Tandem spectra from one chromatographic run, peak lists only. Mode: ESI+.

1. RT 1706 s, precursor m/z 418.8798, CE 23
mz,intensity
226.075,92
120.707,96
84.194,98
72.468,95
63.522,100

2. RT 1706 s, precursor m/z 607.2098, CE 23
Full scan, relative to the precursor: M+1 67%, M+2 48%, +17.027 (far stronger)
mz,intensity
542.827,85
539.635,92
445.152,96
393.042,96
364.181,77
331.760,86
234.124,82
209.239,78
202.087,100
129.012,83
88.978,91

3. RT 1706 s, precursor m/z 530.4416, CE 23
mz,intensity
371.384,80
213.125,90
197.740,98
99.789,80
92.818,100
92.662,77
75.385,80
74.375,81
70.476,84

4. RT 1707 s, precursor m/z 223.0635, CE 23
mz,intensity
223.064,100
94.046,15
86.073,15
70.880,14
67.029,18
63.077,15

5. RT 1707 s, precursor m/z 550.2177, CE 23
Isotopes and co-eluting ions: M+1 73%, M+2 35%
mz,intensity
373.222,100
355.150,94
231.265,89
226.941,97
192.957,90
87.006,84

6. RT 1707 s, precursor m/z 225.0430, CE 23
mz,intensity
225.043,100
103.371,52
81.529,58
71.173,67

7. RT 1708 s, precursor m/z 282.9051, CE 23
mz,intensity
207.003,87
188.433,95
118.198,99
117.715,94
108.427,100
79.272,96
66.578,99
63.283,89
55.468,90

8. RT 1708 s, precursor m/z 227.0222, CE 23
mz,intensity
129.098,99
119.486,88
94.310,89
91.987,100
86.081,96

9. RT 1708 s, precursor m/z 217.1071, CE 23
mz,intensity
217.107,100
155.071,38
152.868,16
73.999,17

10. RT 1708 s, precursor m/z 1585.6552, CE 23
mz,intensity
707.694,80
677.657,92
509.914,100
483.575,97
412.766,83
399.537,90
323.338,82
304.304,79
206.732,98
156.164,81

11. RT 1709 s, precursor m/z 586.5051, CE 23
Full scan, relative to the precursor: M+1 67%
mz,intensity
269.504,96
205.640,96
184.500,100
183.963,99
133.245,85
128.430,90
123.510,81
109.491,82

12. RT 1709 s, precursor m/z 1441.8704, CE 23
mz,intensity
1141.814,59
914.723,58
721.735,58
202.089,100

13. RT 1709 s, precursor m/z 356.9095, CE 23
mz,intensity
220.238,88
91.057,100
64.977,95

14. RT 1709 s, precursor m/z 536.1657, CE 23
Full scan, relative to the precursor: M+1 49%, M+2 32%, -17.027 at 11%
mz,intensity
503.106,30
415.036,33
359.271,19
299.061,100
281.051,24
256.027,19
112.097,20
85.032,18
82.078,21
69.057,19

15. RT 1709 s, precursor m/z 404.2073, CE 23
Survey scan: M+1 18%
mz,intensity
302.922,93
295.077,98
248.803,90
227.097,85
93.869,81
90.968,100
57.938,91

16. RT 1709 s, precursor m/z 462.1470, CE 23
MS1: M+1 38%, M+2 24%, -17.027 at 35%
mz,intensity
430.735,60
228.793,54
216.036,56
202.066,100
104.049,52
100.978,54
86.098,61

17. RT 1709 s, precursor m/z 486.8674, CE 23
mz,intensity
448.005,85
284.056,100
214.945,98
100.960,90

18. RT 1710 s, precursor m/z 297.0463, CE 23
mz,intensity
297.046,100
281.050,51
267.288,43
155.860,50
52.920,39

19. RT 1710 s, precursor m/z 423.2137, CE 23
mz,intensity
423.214,100
344.210,12
190.230,11
132.057,13

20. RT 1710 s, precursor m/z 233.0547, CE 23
mz,intensity
233.054,100
208.937,12
63.032,14
59.960,12

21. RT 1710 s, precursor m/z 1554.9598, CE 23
mz,intensity
846.657,63
671.552,77
461.154,62
429.120,63
239.950,77
208.342,61
202.089,100
150.346,67

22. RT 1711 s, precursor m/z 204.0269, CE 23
mz,intensity
204.027,100
112.125,11
88.978,16
56.993,11
55.055,12
55.018,13
50.033,11

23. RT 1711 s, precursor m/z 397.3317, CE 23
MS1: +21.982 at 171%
mz,intensity
397.332,100
378.147,25
346.125,28
212.260,27
203.217,24
202.066,38
197.062,24
53.982,31

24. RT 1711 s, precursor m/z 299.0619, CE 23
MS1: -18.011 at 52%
mz,intensity
299.061,100
268.064,62
66.100,69

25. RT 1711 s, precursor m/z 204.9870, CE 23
mz,intensity
204.987,100
88.978,17
47.004,8
46.910,8

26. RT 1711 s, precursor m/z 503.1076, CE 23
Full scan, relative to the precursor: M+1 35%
mz,intensity
415.037,81
344.977,29
299.062,100
281.051,49
152.108,25
149.045,28
70.899,26

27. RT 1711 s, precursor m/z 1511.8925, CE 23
mz,intensity
1192.444,50
1140.763,53
923.430,60
632.239,50
427.350,56
260.964,51
237.153,51
233.112,57
202.088,100

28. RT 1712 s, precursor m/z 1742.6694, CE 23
mz,intensity
942.313,94
894.934,100
705.922,96
703.472,94
659.233,92
494.264,93
265.533,96
252.597,81
242.219,90

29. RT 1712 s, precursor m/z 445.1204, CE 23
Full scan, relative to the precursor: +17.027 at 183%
mz,intensity
394.369,33
359.029,100
315.116,32
259.232,29
224.857,34
127.161,34
105.110,30
90.067,31

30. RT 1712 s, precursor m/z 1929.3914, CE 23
mz,intensity
484.918,81
175.196,100
171.233,78
165.260,77

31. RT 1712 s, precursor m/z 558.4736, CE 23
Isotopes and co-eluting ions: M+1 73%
mz,intensity
480.701,83
434.502,88
408.676,81
387.413,80
384.021,68
373.291,76
365.935,100
208.176,81
140.985,86
88.978,90

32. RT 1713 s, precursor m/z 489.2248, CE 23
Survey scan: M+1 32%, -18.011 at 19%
mz,intensity
489.225,100
400.731,9
143.150,10
92.452,9
64.721,10
54.308,9

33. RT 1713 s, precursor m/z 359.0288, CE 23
mz,intensity
333.261,19
244.037,16
215.898,15
203.085,100
180.081,14
145.907,17
67.958,15
52.074,15

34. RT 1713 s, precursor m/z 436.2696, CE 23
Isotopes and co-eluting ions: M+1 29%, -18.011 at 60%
mz,intensity
137.830,85
137.822,95
119.998,92
82.969,100

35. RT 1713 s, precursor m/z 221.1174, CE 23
mz,intensity
221.117,100
199.952,11
194.170,9
180.148,9
117.889,9
103.993,10
90.977,29

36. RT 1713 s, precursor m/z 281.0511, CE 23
mz,intensity
281.052,100
235.765,55
68.893,46

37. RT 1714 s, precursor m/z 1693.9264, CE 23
mz,intensity
1474.598,95
684.286,93
474.617,100
317.076,88
215.774,97
154.059,87

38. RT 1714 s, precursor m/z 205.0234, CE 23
mz,intensity
205.023,100
88.978,13

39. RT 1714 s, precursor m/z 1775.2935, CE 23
mz,intensity
1013.140,85
677.684,93
471.791,89
432.166,93
422.622,100
239.611,95
228.932,81
200.062,91
175.090,80

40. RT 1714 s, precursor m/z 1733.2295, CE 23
mz,intensity
1470.600,100
812.354,75
794.895,79
761.585,76
456.328,78
239.504,83
194.815,80
166.788,90

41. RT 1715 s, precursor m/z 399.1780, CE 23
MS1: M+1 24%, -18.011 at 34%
mz,intensity
399.178,100
270.038,2
200.056,3
115.001,2
96.025,2
75.095,2

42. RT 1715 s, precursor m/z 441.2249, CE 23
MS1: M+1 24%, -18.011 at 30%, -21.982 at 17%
mz,intensity
441.224,100
363.807,5
363.722,4
338.022,4
268.940,5
148.046,5
77.108,6

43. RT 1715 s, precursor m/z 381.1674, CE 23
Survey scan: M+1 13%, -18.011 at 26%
mz,intensity
381.167,100
237.292,7
155.952,6
114.095,7
103.063,6
101.936,6
94.944,7

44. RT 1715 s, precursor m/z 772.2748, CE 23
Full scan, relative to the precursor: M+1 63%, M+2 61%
mz,intensity
594.944,97
592.560,76
474.347,81
211.146,69
152.075,83
112.984,89
107.967,100
93.121,79
80.948,100

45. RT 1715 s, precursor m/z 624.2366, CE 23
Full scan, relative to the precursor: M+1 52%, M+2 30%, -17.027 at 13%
mz,intensity
370.107,65
313.113,74
282.209,84
239.094,100
120.146,67

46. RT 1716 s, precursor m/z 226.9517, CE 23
mz,intensity
191.236,81
150.866,79
148.126,79
146.824,81
111.860,100
93.098,91

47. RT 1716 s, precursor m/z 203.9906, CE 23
mz,intensity
203.991,100
137.001,14
104.914,15
59.003,12
55.064,15

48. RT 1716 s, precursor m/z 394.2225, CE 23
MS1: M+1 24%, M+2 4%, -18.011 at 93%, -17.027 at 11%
mz,intensity
259.287,88
238.033,100
217.935,100
182.176,97
50.045,100

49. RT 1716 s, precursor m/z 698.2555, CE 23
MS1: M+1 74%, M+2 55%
mz,intensity
655.914,40
649.019,38
369.123,66
343.816,35
329.033,41
295.103,83
281.118,34
239.096,65
223.204,37
221.084,100
148.967,37
145.996,34
107.004,37
81.076,39

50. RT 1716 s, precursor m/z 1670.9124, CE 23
mz,intensity
632.363,94
404.240,89
384.619,100
371.276,92
320.237,97
157.537,89

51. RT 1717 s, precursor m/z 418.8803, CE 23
mz,intensity
415.502,85
325.548,81
136.736,84
110.941,100
54.627,81

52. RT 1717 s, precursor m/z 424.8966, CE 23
mz,intensity
371.194,79
147.992,95
90.094,100
87.881,88

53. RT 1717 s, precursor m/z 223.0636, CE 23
mz,intensity
223.064,100
133.544,17
126.700,21
126.292,17
99.700,19
83.268,18
80.786,17
79.312,16
66.120,19
63.671,18
63.257,19
58.978,16
57.090,19
53.688,18

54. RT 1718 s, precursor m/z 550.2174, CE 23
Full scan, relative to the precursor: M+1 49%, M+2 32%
mz,intensity
272.143,94
239.095,96
96.040,88
82.953,92
76.887,100

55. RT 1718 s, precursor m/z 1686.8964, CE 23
mz,intensity
1557.391,100
1337.546,94
1202.343,93

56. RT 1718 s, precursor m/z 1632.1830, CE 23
mz,intensity
315.536,95
243.302,88
236.723,100
234.089,99
186.617,83

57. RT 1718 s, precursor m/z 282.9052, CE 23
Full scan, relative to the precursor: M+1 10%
mz,intensity
89.959,100
66.933,78

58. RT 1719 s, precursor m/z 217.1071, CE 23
mz,intensity
217.108,100
203.766,17
185.024,18
155.070,20
102.908,17
73.985,19

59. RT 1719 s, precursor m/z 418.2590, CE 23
mz,intensity
215.091,90
205.265,79
197.057,80
194.592,97
107.776,79
87.788,79
70.456,78
68.214,96
55.121,79
52.381,100

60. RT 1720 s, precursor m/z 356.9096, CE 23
mz,intensity
270.754,100
116.102,100
58.075,96

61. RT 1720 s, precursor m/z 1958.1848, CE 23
mz,intensity
878.619,87
565.196,89
505.345,100
367.996,79
318.106,87
238.585,82
202.930,79
202.178,80
194.492,77

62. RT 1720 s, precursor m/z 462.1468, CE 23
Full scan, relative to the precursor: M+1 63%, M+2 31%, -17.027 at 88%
mz,intensity
459.500,100
258.812,86
124.008,82
55.992,71

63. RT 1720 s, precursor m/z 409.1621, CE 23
mz,intensity
409.163,100
216.965,44
119.151,34
108.974,34
73.889,30
50.989,41

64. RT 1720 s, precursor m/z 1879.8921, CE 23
mz,intensity
669.819,83
563.618,93
501.338,92
488.163,100
343.576,90
294.002,81
219.851,93
195.712,95
193.512,91

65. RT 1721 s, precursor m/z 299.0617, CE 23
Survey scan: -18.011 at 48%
mz,intensity
283.269,100
282.352,85
173.054,95
113.059,75
108.126,92

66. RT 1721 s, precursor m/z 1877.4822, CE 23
mz,intensity
1680.813,79
1350.548,100
1289.889,91
631.474,92
627.185,82
539.081,74
517.245,89
225.230,71
167.804,89

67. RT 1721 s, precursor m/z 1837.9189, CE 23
mz,intensity
1262.182,94
983.985,100
575.607,75
363.482,74
232.319,71
191.307,75
172.140,89
161.611,80

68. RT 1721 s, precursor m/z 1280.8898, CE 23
mz,intensity
318.721,77
256.936,98
202.198,84
172.207,100
153.922,82

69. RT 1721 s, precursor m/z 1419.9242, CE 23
mz,intensity
1125.723,95
533.427,79
508.358,83
340.411,79
340.358,100
314.972,84
313.106,96
184.086,80

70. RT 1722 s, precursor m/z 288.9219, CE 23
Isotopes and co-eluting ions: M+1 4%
mz,intensity
263.415,24
244.994,27
220.934,96
194.563,24
139.481,24
136.491,22
97.374,22
90.977,100
68.613,23

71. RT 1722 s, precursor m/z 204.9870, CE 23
mz,intensity
204.987,100
147.956,8
88.978,18

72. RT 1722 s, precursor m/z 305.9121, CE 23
mz,intensity
244.895,81
193.831,74
166.044,100
145.068,86
134.846,76
83.117,76

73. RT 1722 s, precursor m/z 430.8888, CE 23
mz,intensity
421.765,42
361.028,100
359.028,52
210.197,36
203.071,39
176.871,38
175.185,43
141.829,36
126.874,36

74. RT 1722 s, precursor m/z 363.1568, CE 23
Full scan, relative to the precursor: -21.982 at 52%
mz,intensity
363.157,100
233.055,61
192.025,31
184.839,31
180.201,32
128.963,30
116.904,27
111.057,30
88.978,39
61.972,27

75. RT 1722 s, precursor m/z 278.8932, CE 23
mz,intensity
276.947,62
202.065,100
142.200,57
136.558,54
91.198,62
90.798,63
75.568,57
60.363,65

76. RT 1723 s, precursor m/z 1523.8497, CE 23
mz,intensity
912.899,63
883.676,66
826.835,60
730.686,62
680.222,66
453.398,57
318.809,64
306.342,58
243.179,59
202.090,100
180.084,55
157.101,54
155.396,53

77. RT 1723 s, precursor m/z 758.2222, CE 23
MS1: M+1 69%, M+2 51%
mz,intensity
503.107,71
429.088,74
415.038,48
359.029,38
355.070,46
341.018,9
299.062,100
295.102,8
281.051,32
239.095,21
225.043,11
221.085,13
167.056,9
149.045,12

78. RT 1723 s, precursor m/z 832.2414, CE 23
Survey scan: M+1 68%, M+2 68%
mz,intensity
779.207,9
678.274,8
503.107,12
429.089,13
415.036,14
359.030,11
355.070,100
299.063,34
281.052,13
239.095,17
226.186,8
221.085,15
169.011,9
107.967,9

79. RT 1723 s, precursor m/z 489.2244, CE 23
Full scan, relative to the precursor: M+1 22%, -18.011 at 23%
mz,intensity
489.227,100
462.231,8
402.866,11
251.764,10
101.959,10
92.045,10

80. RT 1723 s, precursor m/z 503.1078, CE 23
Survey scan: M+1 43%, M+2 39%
mz,intensity
415.038,100
372.185,23
299.062,75
281.051,46
223.849,24
190.994,25
149.045,45
83.938,22

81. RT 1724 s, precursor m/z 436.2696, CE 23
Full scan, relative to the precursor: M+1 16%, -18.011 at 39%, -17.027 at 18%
mz,intensity
378.993,100
199.188,92
197.021,80
112.884,83
104.986,93
62.005,80

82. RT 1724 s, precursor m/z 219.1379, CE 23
mz,intensity
219.138,100
202.087,58
187.832,43
160.147,40

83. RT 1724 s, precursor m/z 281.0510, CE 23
mz,intensity
281.052,100
175.227,41
124.120,47
98.075,50

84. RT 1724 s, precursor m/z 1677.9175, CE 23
mz,intensity
1136.785,99
1103.422,94
1039.719,89
624.834,85
367.454,100
346.042,100

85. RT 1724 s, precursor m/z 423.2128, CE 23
mz,intensity
423.214,100
282.701,15
252.034,15
250.294,13
152.141,14

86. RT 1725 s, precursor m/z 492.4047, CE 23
mz,intensity
446.464,94
362.319,100
146.032,87
143.050,89
127.053,95

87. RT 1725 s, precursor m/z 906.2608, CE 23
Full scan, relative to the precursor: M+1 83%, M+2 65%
mz,intensity
672.219,47
572.808,47
472.340,43
429.088,100
355.070,52
299.063,57
281.052,46
205.124,45
202.066,66
186.845,43

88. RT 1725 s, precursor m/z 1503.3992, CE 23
mz,intensity
1037.162,88
830.890,77
637.751,86
241.666,71
227.893,100
217.130,79

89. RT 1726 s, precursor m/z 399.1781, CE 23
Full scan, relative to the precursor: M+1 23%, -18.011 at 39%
mz,intensity
399.178,100
302.736,3
158.814,2
97.017,2
91.022,2
80.066,2

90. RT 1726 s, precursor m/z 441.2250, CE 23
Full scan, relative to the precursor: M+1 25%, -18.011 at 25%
mz,intensity
441.225,100
197.906,4
165.947,4
50.024,4

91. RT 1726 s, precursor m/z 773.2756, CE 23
mz,intensity
667.646,97
405.399,86
220.639,81
196.659,89
167.758,85
133.236,92
101.939,87
93.714,88
90.398,100
85.591,90

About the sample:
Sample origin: Homo sapiens
Mass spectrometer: Thermo Orbitrap Exploris 240
Preparation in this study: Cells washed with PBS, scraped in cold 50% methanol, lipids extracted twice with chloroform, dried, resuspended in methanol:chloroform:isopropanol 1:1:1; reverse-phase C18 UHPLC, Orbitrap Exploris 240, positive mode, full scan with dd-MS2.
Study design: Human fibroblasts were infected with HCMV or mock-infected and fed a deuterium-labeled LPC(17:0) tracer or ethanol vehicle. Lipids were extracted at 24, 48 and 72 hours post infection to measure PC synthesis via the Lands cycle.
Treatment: HCMV infection (TB40/E-GFP)
Material: cultured fibroblast cells
Time: 72 hours post infection
Strain: HFF-hTERT fibroblasts
Dataset: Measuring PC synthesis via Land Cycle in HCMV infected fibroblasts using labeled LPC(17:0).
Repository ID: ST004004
